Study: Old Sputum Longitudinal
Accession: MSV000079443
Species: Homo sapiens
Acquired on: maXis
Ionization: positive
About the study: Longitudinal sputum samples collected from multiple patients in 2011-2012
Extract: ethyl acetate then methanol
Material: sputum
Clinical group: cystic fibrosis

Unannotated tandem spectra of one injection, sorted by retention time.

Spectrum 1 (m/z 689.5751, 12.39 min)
184.067 79
221.079 32
223.080 26
225.037 49
239.090 46
241.092 35
242.085 35
341.016 41
342.010 41
343.012 23
355.070 37
356.067 48
357.065 93
359.026 78
359.063 31
360.027 71
361.021 93
429.086 29
430.084 37
431.083 100
432.088 29
686.434 36

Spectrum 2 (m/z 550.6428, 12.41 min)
122.089 44
158.988 37
207.838 42
223.059 42
246.817 34
253.212 34
254.861 43
264.266 38
265.266 65
278.064 38
279.782 31
283.186 33
312.159 38
313.179 100
314.180 62
331.176 35
415.259 44
431.766 30
439.327 34
471.354 32
476.408 34
548.468 32

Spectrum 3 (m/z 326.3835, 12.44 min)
136.105 58
149.008 44
149.129 41
157.088 47
168.125 46
173.130 59
182.162 53
184.203 47
186.218 100
198.123 37
210.105 45
227.162 40
228.910 36
245.036 48
245.257 62
251.185 42
255.145 48
284.314 38
294.136 55
313.167 61
314.178 49
324.166 35

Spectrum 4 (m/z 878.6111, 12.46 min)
157.115 23
162.112 27
173.072 21
177.108 29
184.067 92
213.147 27
217.098 27
243.146 26
245.918 27
282.954 28
324.298 28
547.342 23
770.517 23
783.616 33
796.518 45
810.596 100
810.679 24
811.598 83
812.593 47
866.598 25
875.644 24
876.659 23

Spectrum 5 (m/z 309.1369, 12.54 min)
123.922 19
125.989 18
135.045 46
150.898 57
151.113 63
160.976 40
161.105 17
167.153 41
175.947 51
211.100 100
224.228 23
230.861 52
231.033 25
250.147 40
254.191 58
262.119 40
262.141 36
264.197 43
277.168 38
293.125 41
294.127 49
307.205 51

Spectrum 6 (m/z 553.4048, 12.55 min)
127.146 13
129.978 16
134.830 8
144.101 8
194.884 9
263.193 10
264.208 12
284.292 9
298.343 8
312.166 10
313.178 100
314.179 14
315.171 21
355.063 9
388.174 9
415.177 9
461.219 9
479.530 11
550.627 60
551.383 10
551.442 13
551.634 24

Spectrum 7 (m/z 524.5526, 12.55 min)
103.072 23
156.131 18
177.106 20
183.207 16
185.183 19
191.992 14
200.199 21
217.097 15
256.255 38
267.786 13
268.296 100
269.300 37
271.238 16
286.303 50
329.205 16
383.259 16
391.769 14
484.203 14
506.525 39
507.530 20
522.592 66
524.556 17

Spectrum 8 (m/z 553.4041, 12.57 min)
129.977 11
141.154 10
146.116 12
177.108 10
214.141 12
223.056 10
237.005 10
263.191 9
313.176 100
314.179 56
315.174 23
341.182 9
355.057 10
359.027 9
384.912 10
470.278 10
550.629 69
550.706 11
551.294 10
551.432 17
551.560 14
551.633 45

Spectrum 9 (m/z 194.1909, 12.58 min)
93.051 88
94.061 77
121.021 78
122.095 100
123.093 83
131.066 61
135.101 58
150.068 61
150.123 80
151.123 59
162.058 70
164.175 80
166.059 87
166.151 52
169.070 80
176.137 57
177.057 75
178.049 45
179.067 62
181.080 30
182.075 54
189.870 30

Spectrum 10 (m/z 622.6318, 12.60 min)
115.106 46
131.066 40
207.156 43
234.196 45
236.231 100
241.103 46
253.159 62
265.179 55
265.957 56
297.269 59
311.292 95
313.177 46
314.682 61
333.200 55
338.340 60
386.264 52
403.381 50
429.277 38
462.280 51
562.352 56
619.031 42
619.446 51

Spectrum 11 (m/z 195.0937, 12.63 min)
91.045 33
108.079 41
118.045 24
121.023 38
122.090 42
136.104 48
136.895 46
136.953 9
137.118 38
138.120 33
150.121 100
151.130 47
168.078 41
171.073 39
181.086 50
182.078 38
183.100 63

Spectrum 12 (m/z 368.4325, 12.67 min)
98.052 86
123.964 84
240.271 55
247.260 100
293.135 100
324.326 75
342.226 70
349.269 80

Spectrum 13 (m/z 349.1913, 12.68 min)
107.040 73
131.154 54
175.143 63
197.195 77
214.070 70
226.944 76
241.179 62
241.844 69
244.198 100
254.153 59
275.154 72
330.180 65
332.135 66
347.244 54

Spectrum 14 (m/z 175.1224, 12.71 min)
78.979 8
100.106 8
105.043 8
108.070 9
115.083 8
117.059 8
129.060 9
132.068 10
134.097 9
136.106 8
142.056 15
145.070 28
146.077 13
157.067 10
158.090 32
159.087 70
160.093 100
161.102 13
162.104 8
167.094 9
171.081 10
171.104 10

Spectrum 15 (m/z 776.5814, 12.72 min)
114.050 19
133.080 19
164.001 50
171.112 27
175.143 22
184.068 100
211.152 23
213.163 23
244.166 19
361.267 72
364.726 19
381.228 20
387.295 27
389.318 36
416.295 21
524.966 19
729.487 23
731.484 23
772.517 22
773.535 34
774.533 35
776.580 33

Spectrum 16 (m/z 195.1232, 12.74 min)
49.073 37
117.036 78
122.087 34
123.098 38
133.099 40
137.113 35
139.122 38
150.123 46
151.137 35
157.994 33
165.143 36
166.062 42
167.068 46
168.072 100
169.057 43
178.060 36
178.150 37
181.069 48
181.074 31
181.083 36
182.084 46
183.048 34

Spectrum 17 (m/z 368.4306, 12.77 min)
133.089 48
142.063 59
168.039 39
172.105 59
197.109 67
197.173 7
239.024 58
252.073 41
287.909 45
289.065 31
297.274 43
299.233 39
310.141 18
323.151 43
324.321 93
325.325 100
351.176 30
366.323 37

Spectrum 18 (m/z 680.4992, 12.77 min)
101.054 16
184.067 100
185.071 18
221.085 15
221.132 17
222.082 16
223.062 18
296.082 16
299.055 15
341.015 31
355.061 16
359.026 38
416.296 16
430.085 22
474.996 25
541.315 18
607.390 31
609.401 15
615.495 22
646.411 17
650.423 15
651.479 17

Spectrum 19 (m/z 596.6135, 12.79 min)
82.912 64
106.141 58
133.080 58
145.115 50
158.980 64
191.124 51
200.089 58
260.992 67
265.262 65
283.169 62
285.266 53
311.287 86
312.316 100
312.887 51
313.335 67
327.187 69
340.345 64
343.187 56
360.207 51
377.222 50
552.411 50
594.332 48

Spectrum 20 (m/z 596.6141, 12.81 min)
111.109 35
117.084 32
133.076 32
161.110 28
186.119 41
193.119 38
196.111 38
226.939 27
242.835 32
283.250 33
310.313 29
311.289 54
312.316 55
313.326 100
337.221 29
338.329 32
339.322 31
340.356 36
437.228 27
505.308 32
529.733 29
569.308 35

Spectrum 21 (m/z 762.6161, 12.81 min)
164.002 28
171.094 14
184.065 100
185.072 17
201.121 16
205.099 15
223.149 14
240.090 15
257.118 14
300.064 17
340.291 14
341.226 15
355.069 17
386.276 15
429.089 14
453.476 18
474.292 18
591.848 15
618.530 14
652.467 15
724.401 14
759.579 15

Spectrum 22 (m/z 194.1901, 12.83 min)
48.964 59
69.059 50
107.063 56
109.067 38
120.075 48
124.895 43
131.068 44
135.020 55
135.099 58
138.122 46
140.102 43
148.066 42
150.123 100
152.122 58
154.094 59
160.094 51
164.134 51
166.149 41
167.066 52
171.042 53
177.145 37
181.083 43

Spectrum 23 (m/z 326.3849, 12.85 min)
115.050 69
120.072 44
161.089 70
173.163 70
186.215 71
186.852 60
187.222 55
193.854 47
205.863 43
222.863 49
228.094 44
240.092 42
273.217 62
281.187 66
284.282 38
296.120 60
298.119 38
299.150 58
309.146 100
312.155 51
324.156 42
324.210 73

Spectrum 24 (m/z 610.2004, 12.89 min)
133.078 50
145.115 38
147.957 44
150.041 50
164.103 54
177.105 41
221.075 37
222.070 36
255.229 48
268.303 48
269.873 36
283.269 37
285.013 41
286.012 39
299.055 72
300.290 43
355.063 100
371.233 42
388.299 36
406.915 54
448.278 45
459.280 55

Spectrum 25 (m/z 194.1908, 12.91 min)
95.059 30
98.911 21
107.067 19
110.088 21
119.065 23
121.019 24
122.091 23
123.007 24
129.139 17
134.092 23
135.094 27
136.111 27
145.077 35
150.090 32
150.122 100
151.047 18
156.081 19
178.055 23
182.075 21
186.888 27
192.130 24
192.168 20

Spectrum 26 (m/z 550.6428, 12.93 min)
97.093 11
127.143 13
133.076 9
149.985 12
175.088 8
210.101 10
221.132 11
258.946 10
263.189 10
266.278 16
276.228 12
284.295 20
285.299 9
313.173 100
314.177 27
355.060 11
495.342 12
507.209 9
532.533 13
533.529 12
534.389 9
548.514 9

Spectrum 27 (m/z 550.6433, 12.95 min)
126.127 48
133.077 33
173.106 44
236.918 31
251.890 36
263.195 39
264.223 38
266.125 36
266.277 51
266.285 39
267.275 54
279.232 32
284.295 33
285.017 39
309.034 34
313.176 100
314.183 31
347.131 40
362.060 33
436.312 37
476.355 34
539.530 41

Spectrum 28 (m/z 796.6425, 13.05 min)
141.931 8
146.974 7
153.041 8
164.000 10
184.068 100
185.072 29
235.091 8
245.222 7
250.260 8
255.834 8
339.288 7
340.274 9
461.257 9
488.943 8
618.455 11
737.542 14
738.552 7
745.184 9
753.533 10
755.499 13
794.499 31
794.680 10

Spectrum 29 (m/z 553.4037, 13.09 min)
109.020 26
115.957 26
157.094 23
176.973 36
177.108 35
244.123 24
264.200 29
281.030 26
296.209 26
304.991 25
313.177 54
314.183 25
315.186 59
327.194 22
333.206 29
378.022 23
450.286 27
488.279 23
489.158 22
550.482 22
550.629 97
551.625 100

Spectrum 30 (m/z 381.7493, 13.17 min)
150.993 14
165.949 13
180.036 15
184.067 29
192.956 13
198.910 14
227.110 14
260.993 16
272.978 13
280.271 15
313.196 13
318.249 13
329.188 13
331.249 13
343.192 100
344.197 31
361.204 53
362.201 30
362.258 23
364.241 21
371.263 35
372.277 13

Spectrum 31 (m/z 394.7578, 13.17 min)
162.944 34
188.895 41
246.102 34
258.041 43
297.951 34
303.222 35
331.205 100
343.193 97
361.206 47
362.759 92
363.250 37
363.766 57
367.197 57
369.207 95
371.262 64
371.767 36
372.277 34
380.149 33
380.277 49
380.887 34
381.271 33
387.208 34

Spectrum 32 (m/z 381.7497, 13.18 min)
121.093 8
161.957 8
180.952 9
187.075 6
191.157 6
197.977 7
239.046 6
240.022 8
264.266 12
266.280 6
296.134 6
343.190 100
344.195 18
345.118 6
345.197 8
347.183 6
361.199 23
362.205 22
362.252 15
364.744 6
370.762 6
371.265 13

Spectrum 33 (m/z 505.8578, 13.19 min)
209.010 30
264.264 30
265.266 49
266.294 30
285.982 37
303.033 36
343.784 30
352.796 29
363.050 29
379.769 34
381.062 34
406.801 31
415.822 60
422.334 31
424.815 48
425.315 59
433.816 49
452.823 32
478.764 31
482.344 38
496.837 92
497.335 100

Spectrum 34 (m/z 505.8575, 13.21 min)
203.021 26
231.014 29
257.233 28
264.266 100
285.022 29
300.919 26
303.034 36
318.113 37
321.044 39
321.865 28
323.097 27
369.266 32
380.766 32
406.796 50
414.743 27
415.809 28
425.326 30
433.835 27
456.229 27
458.203 27
496.829 63
497.344 34

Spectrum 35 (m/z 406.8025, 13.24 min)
184.066 100
258.040 56
264.263 61
283.170 41
295.255 39
306.902 37
322.207 36
337.202 46
338.212 62
339.219 69
341.248 53
354.802 37
355.231 36
357.227 51
359.263 36
368.452 36
369.205 53
379.266 42
383.271 36
401.258 39
404.736 46
405.261 38

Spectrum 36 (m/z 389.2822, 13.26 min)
104.100 7
162.940 9
184.069 11
198.964 11
239.133 7
248.138 7
252.149 6
258.031 9
261.149 12
264.265 24
266.145 9
362.256 55
362.758 31
363.262 10
371.262 100
371.373 10
371.762 53
372.259 7
380.266 47
380.768 10
381.263 11
389.279 10

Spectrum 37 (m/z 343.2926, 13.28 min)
163.065 17
164.895 28
184.069 100
185.071 24
186.075 18
186.999 25
235.076 21
264.267 60
265.285 16
266.989 22
269.907 21
272.873 20
277.109 24
278.841 21
278.924 25
279.233 22
300.902 17
314.283 22
320.151 25
323.234 14
334.228 26
341.403 19

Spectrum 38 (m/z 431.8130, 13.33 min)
110.096 69
153.120 74
167.990 71
184.067 71
195.935 77
195.966 73
255.999 74
292.047 78
297.114 76
301.703 65
303.919 69
314.180 96
325.211 72
327.116 83
332.292 67
337.199 100
337.206 77
338.150 82
371.256 71
373.780 87
386.346 79
411.259 71

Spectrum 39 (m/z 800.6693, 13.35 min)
131.064 12
133.896 10
164.002 11
184.069 100
185.072 28
258.140 10
275.099 10
276.096 11
450.971 12
491.860 13
511.115 11
521.267 12
531.253 10
536.260 17
660.668 10
691.623 13
704.633 12
733.015 10
744.891 12
757.493 10
762.467 17
777.716 11

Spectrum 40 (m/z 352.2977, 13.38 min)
84.905 21
124.993 26
125.857 18
184.066 100
185.067 21
191.122 18
194.181 16
196.007 18
204.794 23
209.033 19
264.262 91
265.264 39
265.286 20
265.292 25
295.911 19
298.824 18
306.978 17
314.032 25
328.170 19
331.864 16
335.189 18
349.895 18

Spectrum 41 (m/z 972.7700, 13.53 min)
204.083 38
218.883 40
226.945 36
270.109 35
326.163 26
524.288 54
553.376 29
628.620 43
630.600 46
631.621 100
640.870 34
655.850 29
682.747 37
790.983 34
826.656 36
850.478 40
852.098 36
871.588 28
875.598 48
886.541 38
891.583 27
952.912 31
